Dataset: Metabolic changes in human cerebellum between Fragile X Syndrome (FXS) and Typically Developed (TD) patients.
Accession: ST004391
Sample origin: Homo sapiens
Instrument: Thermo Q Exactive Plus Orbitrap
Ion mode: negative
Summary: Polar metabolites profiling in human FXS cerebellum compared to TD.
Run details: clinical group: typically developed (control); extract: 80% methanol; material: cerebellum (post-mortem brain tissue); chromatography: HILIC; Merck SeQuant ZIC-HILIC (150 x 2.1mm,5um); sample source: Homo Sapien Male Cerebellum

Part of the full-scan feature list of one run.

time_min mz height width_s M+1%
8.36 273.943 1.4e5 21 -
8.36 163.999 6.7e4 19 -
8.36 197.937 4.3e4 15 -
8.36 119.975 2.8e4 13 -
8.36 294.976 2.3e4 14 -
8.36 482.092 2.1e4 14 -
8.37 285.073 2.1e4 12 -
8.39 272.935 5.9e4 19 23
8.39 255.932 4.3e4 20 -
8.39 278.043 3.8e4 9 -
8.39 207.036 3.5e4 12 -
8.39 314.041 3.0e4 16 -
8.39 125.060 2.7e4 14 -
8.39 223.010 2.6e4 6 -
8.39 181.071 2.1e4 12 -
8.39 225.061 2.1e4 15 -
8.39 299.097 2.1e4 9 -
8.41 161.913 9.4e4 20 -
8.41 204.976 5.6e4 16 -
8.41 263.925 5.0e4 19 -
8.41 459.045 3.5e4 20 -
8.41 230.039 2.3e4 10 -
8.41 284.964 2.3e4 10 -
8.41 132.899 2.2e4 12 -
8.41 144.915 2.1e4 17 -
8.41 313.071 2.0e4 7 -
8.44 153.027 3.2e4 10 -
8.44 213.149 3.0e4 23 -
8.44 200.895 2.6e4 16 -
8.44 341.109 1.2e5 19 17
8.46 102.055 1.2e5 7 -
8.46 94.992 3.2e4 26 -
8.46 340.796 2.8e4 16 -
8.46 206.046 2.7e4 12 -
8.46 111.044 2.6e4 9 -
8.46 183.102 2.2e4 12 -
8.49 242.873 9.4e4 20 -
8.49 108.933 5.2e4 19 -
8.49 260.971 3.3e4 13 -
8.49 682.129 5.2e4 15 26
8.49 338.795 2.0e4 17 -
8.51 234.872 1.3e5 20 -
8.51 144.066 1.1e5 16 -
8.51 210.038 7.7e4 9 -
8.51 116.931 3.5e4 17 -
8.51 95.984 3.4e4 23 -
8.51 234.839 3.2e4 12 -
8.51 110.999 2.6e4 16 -
8.51 190.858 2.5e4 10 -
8.51 94.925 2.3e4 16 -
8.51 138.019 2.1e4 10 -
8.51 226.012 2.0e4 8 -
8.53 146.965 1.9e5 10 -
8.53 237.871 1.5e5 20 -
8.53 238.870 1.5e5 21 -
8.53 107.035 1.3e5 6 -
8.53 236.870 1.0e5 20 -
8.53 239.871 8.9e4 20 -
8.53 170.045 8.7e4 15 -
8.53 192.911 5.9e4 19 -
8.53 196.903 4.8e4 16 -
8.53 99.044 4.7e4 29 -
8.53 160.948 4.0e4 23 -
8.53 144.974 3.3e4 31 -
8.53 201.906 2.9e4 13 -
8.53 175.986 2.8e4 10 -
8.53 156.920 2.7e4 15 -
8.53 273.034 2.5e4 10 -
8.53 189.053 2.2e4 9 -
8.53 201.113 2.0e4 15 -
8.56 404.105 6.6e4 17 -
8.56 138.909 3.6e4 10 -
8.56 122.966 3.0e4 9 -
8.56 225.099 2.4e4 12 -
8.58 74.023 1.6e5 10 -
8.58 82.028 5.4e4 10 -
8.58 189.012 4.8e4 6 -
8.58 162.066 4.4e4 9 -
8.58 161.056 4.2e4 15 -
8.58 202.073 3.6e4 7 -
8.58 125.034 2.9e4 9 -
8.58 126.030 2.8e4 9 -
8.58 355.188 2.7e4 7 -
8.59 231.060 4.4e4 5 -
8.59 272.884 4.2e4 8 -
8.61 145.050 1.9e5 13 -
8.61 195.905 1.7e5 19 -
8.61 83.024 1.3e5 10 -
8.61 131.035 1.0e5 4 -
8.61 163.062 1.0e5 9 -
8.61 136.051 9.1e4 9 -
8.61 91.029 8.5e4 10 -
8.61 134.035 7.7e4 9 -
8.61 92.024 7.6e4 7 -
8.61 120.056 7.1e4 12 -
8.61 150.066 5.9e4 12 -
8.61 110.035 5.1e4 9 -
8.61 138.066 4.7e4 7 -
8.61 285.987 3.5e4 13 -
8.61 108.019 3.5e4 10 -
8.61 111.055 3.3e4 7 -
8.61 166.028 3.0e4 7 -
8.61 156.066 2.9e4 19 -
8.61 344.033 2.9e4 10 -
8.61 122.032 2.8e4 41 -
8.61 134.071 2.7e4 7 -
8.61 115.050 2.6e4 15 -
8.61 93.008 2.4e4 6 -
8.61 361.997 6.6e4 10 -
8.61 328.016 2.5e4 17 -
8.63 200.056 1.8e5 9 -
8.63 130.050 1.5e5 4 -
8.63 115.919 1.3e5 9 -
8.63 328.059 1.3e5 9 -
8.63 99.925 1.2e5 20 -
8.63 157.051 8.6e4 10 -
8.63 122.035 7.6e4 10 -
8.63 130.040 7.4e4 9 -
8.63 236.030 7.1e4 10 -
8.63 186.078 7.1e4 10 -
8.63 204.051 6.0e4 10 -
8.63 208.020 5.9e4 9 -
8.63 203.960 5.1e4 7 -
8.63 159.970 4.9e4 7 -
8.63 285.964 4.6e4 8 -
8.63 177.965 4.4e4 12 -
8.63 254.078 4.3e4 10 -
8.63 141.959 4.2e4 9 -
8.63 111.019 4.2e4 36 -
8.63 172.062 3.9e4 9 -
8.63 137.035 3.6e4 12 -
8.63 116.923 3.3e4 9 -
8.63 184.062 3.3e4 9 -
8.63 302.073 3.1e4 9 -
8.63 110.024 2.9e4 26 -
8.63 152.534 2.8e4 9 -
8.63 261.073 2.7e4 9 -
8.63 271.228 2.5e4 6 -
8.63 299.982 2.4e4 7 -
8.63 217.854 2.3e4 10 -
8.63 132.922 2.3e4 6 -
8.64 231.023 6.5e4 7 -
8.64 363.992 2.4e4 12 -
8.66 145.050 1.7e5 17 -
8.66 216.853 1.0e5 12 -
8.66 121.051 7.4e4 10 -
8.66 307.008 6.9e4 10 -
8.66 107.043 6.1e4 10 -
8.66 146.034 4.3e4 9 -
8.66 325.991 4.0e4 7 18
8.66 101.932 3.8e4 7 -
8.66 199.986 3.2e4 12 -
8.66 273.071 3.0e4 6 -
8.66 278.993 2.7e4 9 -
8.66 214.072 2.3e4 6 -
8.66 354.004 2.1e4 6 -
8.66 406.002 1.7e5 6 20
8.66 509.050 4.0e4 7 -
8.66 497.095 2.2e4 7 -
8.66 272.089 2.2e4 13 -
8.68 246.971 1.6e5 7 19
8.68 382.101 1.6e5 10 19
8.68 184.970 1.5e5 10 -
8.68 243.977 1.1e5 7 -
8.68 78.958 9.4e4 7 -
8.68 165.959 8.3e4 10 -
8.68 181.976 8.2e4 9 -
8.68 337.063 7.3e4 9 -
8.68 202.981 7.1e4 9 -
8.68 247.970 5.5e4 7 -
8.68 215.960 5.4e4 7 -
8.68 353.037 4.8e4 9 -
8.68 276.998 4.0e4 10 -
8.68 488.163 3.7e4 6 -
8.68 372.996 3.6e4 9 -
8.68 122.024 3.5e4 32 -
8.68 93.000 3.1e4 108 -
8.68 405.066 3.0e4 9 -
8.68 309.004 2.8e4 10 -
8.68 223.994 2.7e4 9 -
8.68 147.954 2.5e4 12 -
8.68 252.005 2.0e4 6 -
8.68 223.028 2.0e4 7 -
8.68 383.084 1.6e5 9 17
8.68 227.960 1.6e5 7 -
8.68 351.014 9.4e4 12 -
8.68 371.001 9.0e4 9 -
8.68 417.022 7.1e4 10 -
8.68 521.133 5.3e4 8 22
8.68 556.165 4.5e4 10 -
8.68 311.980 4.3e4 10 -
8.68 399.058 4.0e4 10 -
8.70 331.055 7.7e4 10 -
8.70 210.910 6.4e4 9 -
8.70 586.057 3.0e4 9 27
8.70 295.094 2.9e4 10 -
8.70 126.055 2.3e4 19 -
8.70 441.035 2.3e4 12 -
8.73 110.984 1.8e5 10 -
8.73 221.971 8.0e4 13 -
8.73 350.017 4.2e4 7 -
8.73 361.102 4.0e4 9 -
8.73 220.974 3.3e4 13 -
8.73 543.115 3.2e4 10 -
8.73 486.217 3.0e4 16 -
8.73 386.131 2.6e4 9 -
8.73 564.075 2.2e4 7 -
8.73 429.105 6.3e4 9 22
8.73 451.087 5.7e4 9 -
8.73 357.134 4.3e4 12 14
8.75 123.044 1.3e5 194 -
8.75 147.042 7.1e4 13 -
8.75 201.965 4.6e4 12 -
8.75 365.058 4.2e4 12 -
8.75 425.137 3.5e4 13 -
8.75 419.017 2.9e4 12 -
8.75 74.992 2.4e4 28 -
8.75 225.186 2.3e4 4 -
8.75 514.248 2.2e4 16 -
8.75 511.004 2.0e4 9 -
8.78 115.039 1.9e5 236 -
8.78 411.079 1.8e5 8 14
8.78 78.958 1.6e5 9 -
8.78 143.070 1.5e5 329 -
8.78 275.964 1.5e5 16 -
8.78 131.034 9.7e4 13 -
8.78 177.047 9.6e4 13 -
8.78 389.097 6.7e4 8 8
8.78 398.996 5.1e4 9 -
8.78 524.067 5.0e4 7 46
8.78 241.181 4.2e4 20 -
8.78 272.975 2.5e4 16 -
8.78 378.011 2.4e4 12 -
8.78 329.112 4.3e4 10 -
8.78 273.982 2.4e4 19 -
8.78 614.052 2.3e4 9 29
8.78 381.032 2.1e4 13 -
8.78 546.050 2.0e4 10 -
8.80 97.028 7.7e4 9 -
8.80 359.050 7.3e4 10 10
8.80 427.052 3.7e4 10 18
8.80 592.070 3.6e4 9 30
8.80 379.009 3.2e4 11 -
8.80 133.065 3.0e4 6 -
8.80 500.233 2.8e4 16 28
8.80 397.115 2.5e4 10 -
8.80 409.027 2.2e4 13 -
8.80 579.988 2.0e4 4 -
8.80 377.014 8.0e4 11 -
8.80 385.129 4.0e4 12 -
8.80 572.163 3.2e4 6 -
8.82 349.089 1.3e5 10 16
8.82 387.045 1.2e5 10 18
8.82 532.155 4.3e4 7 -
8.82 126.030 3.0e4 6 -
8.82 343.064 2.1e4 10 -
8.82 574.045 2.0e4 10 -
8.83 560.081 2.1e4 10 -
8.85 267.072 7.2e4 10 5
8.85 393.053 5.5e4 9 8
8.85 211.996 5.0e4 16 -
8.85 95.979 4.8e4 213 -
8.85 122.984 4.0e4 12 -
8.85 291.951 3.8e4 12 -
8.85 357.107 3.5e4 9 -
8.85 82.028 3.1e4 13 -
8.85 283.256 2.5e4 7 -
8.85 335.003 1.4e5 9 10
8.85 510.052 4.5e4 7 24
8.85 568.102 3.1e4 10 22
8.85 627.123 2.8e4 15 22
8.85 228.064 2.7e4 13 -
8.85 273.978 2.0e4 14 -
8.87 174.055 1.4e5 4 -
8.87 131.082 1.4e5 12 -
8.87 301.065 4.6e4 11 -
8.87 560.028 4.0e4 5 33
8.87 516.157 3.7e4 14 -
8.87 345.034 3.4e4 10 -
8.87 356.985 3.3e4 9 -
8.87 107.049 3.3e4 23 -
8.87 101.034 3.0e4 18 -
8.87 99.008 2.5e4 9 -
8.87 329.933 2.3e4 7 -
8.88 362.998 1.1e5 9 -
8.90 206.958 1.3e5 15 -
8.90 256.963 6.8e4 11 -
8.90 364.993 4.1e4 9 -
8.90 105.988 2.8e4 6 -
8.90 496.036 2.8e4 9 -
8.90 126.055 2.8e4 6 -
8.90 122.032 2.5e4 7 -
8.92 329.060 1.4e5 10 12
8.92 313.959 6.4e4 14 9
8.92 169.086 3.9e4 52 -
8.92 384.980 3.8e4 10 -
8.92 160.060 3.6e4 10 -
8.92 110.999 3.1e4 38 -
8.92 97.039 2.6e4 16 -
8.92 559.068 2.2e4 16 -
8.95 209.953 6.0e4 13 -
8.95 259.019 3.5e4 14 -
8.95 233.955 3.3e4 14 -
8.95 436.145 2.2e4 10 47
8.95 83.012 2.1e4 9 -
8.95 216.135 2.1e4 10 -
8.97 320.988 1.6e5 10 -
8.97 558.065 1.2e5 13 -
8.97 143.975 1.2e5 10 -
8.97 100.932 9.1e4 10 -
8.97 322.983 6.1e4 10 14
8.97 143.959 5.2e4 12 -
8.97 125.964 4.9e4 12 -
8.97 183.138 2.2e4 25 -
8.97 287.050 9.5e4 8 7
8.99 115.920 1.2e5 12 -
8.99 342.969 5.6e4 7 -
8.99 194.004 4.1e4 13 -
8.99 232.955 3.7e4 3 -
8.99 154.061 3.4e4 20 -
8.99 185.056 3.4e4 12 -
8.99 183.102 2.7e4 12 -
8.99 272.054 2.6e4 12 -
8.99 133.065 2.5e4 13 -
8.99 74.992 2.3e4 7 -
8.99 428.072 2.3e4 10 -
8.99 143.034 2.2e4 9 -
8.99 420.913 2.1e4 10 -
8.99 303.024 2.0e4 9 -
9.00 394.134 3.1e4 7 -
9.00 334.126 2.8e4 11 12
9.02 217.083 7.9e4 12 -
9.02 169.985 6.4e4 10 -
9.02 229.012 5.0e4 12 -
9.02 217.007 3.9e4 7 -
9.02 271.933 3.4e4 9 -
9.02 168.102 2.7e4 16 -
9.02 344.965 2.4e4 9 -
9.02 328.017 2.4e4 45 -
9.02 317.008 2.1e4 9 -
9.02 271.948 4.0e4 10 -
9.04 242.873 8.5e4 42 -
9.04 261.097 5.0e4 10 -
9.04 209.978 3.6e4 9 -
9.04 186.040 3.2e4 7 -
9.04 140.071 2.9e4 29 -
9.04 199.850 2.9e4 12 -
9.04 96.976 2.8e4 41 -
9.04 337.797 2.8e4 25 -
9.04 254.015 2.5e4 10 -
9.04 305.886 2.2e4 11 -
9.05 340.796 3.2e4 34 14
9.07 84.008 1.9e5 6 -
9.07 236.870 8.2e4 41 -
9.07 239.871 7.7e4 42 -
9.07 116.931 3.3e4 19 -
9.07 171.006 2.9e4 13 -
9.07 82.960 2.5e4 13 -
9.07 141.055 2.1e4 9 -
9.07 259.819 2.0e4 6 -
9.07 238.870 1.4e5 42 -
9.09 237.871 1.3e5 43 -
9.09 372.964 9.2e4 11 19
9.09 116.923 3.6e4 13 -
9.09 404.105 2.7e4 22 -
9.09 138.019 2.3e4 25 -
9.10 334.798 2.1e4 30 -
9.12 426.023 1.3e5 15 13
9.12 234.872 1.2e5 44 -
9.12 163.061 2.9e4 15 -
9.12 340.125 2.9e4 76 36
9.12 168.049 2.6e4 44 -
9.12 114.055 2.4e4 35 -
9.12 146.060 2.2e4 9 -
9.12 143.034 2.2e4 7 -
9.14 146.965 1.7e5 9 -
9.14 107.035 1.2e5 9 -
9.14 132.056 6.4e4 16 -
9.14 148.051 4.9e4 7 -
9.14 91.029 4.6e4 12 -
9.14 295.020 4.0e4 10 -
9.14 201.906 4.0e4 38 -
9.14 150.066 3.4e4 15 -
9.14 82.028 2.5e4 15 -
9.14 259.023 2.2e4 13 -
9.14 127.039 2.0e4 41 -
9.14 300.049 7.8e4 28 -
9.16 73.028 1.0e5 44 -
9.16 139.975 8.2e4 100 -
9.16 234.839 3.5e4 42 -
9.16 338.795 2.9e4 30 -
9.16 133.013 2.4e4 6 -
9.17 487.101 8.3e4 12 -
9.19 143.915 1.5e5 22 -
9.19 428.027 3.8e4 10 -
9.19 97.028 3.4e4 7 -
9.19 74.992 3.3e4 32 -
9.19 256.846 2.2e4 31 -
9.19 274.105 4.5e4 13 -
9.21 84.008 1.9e5 47 -
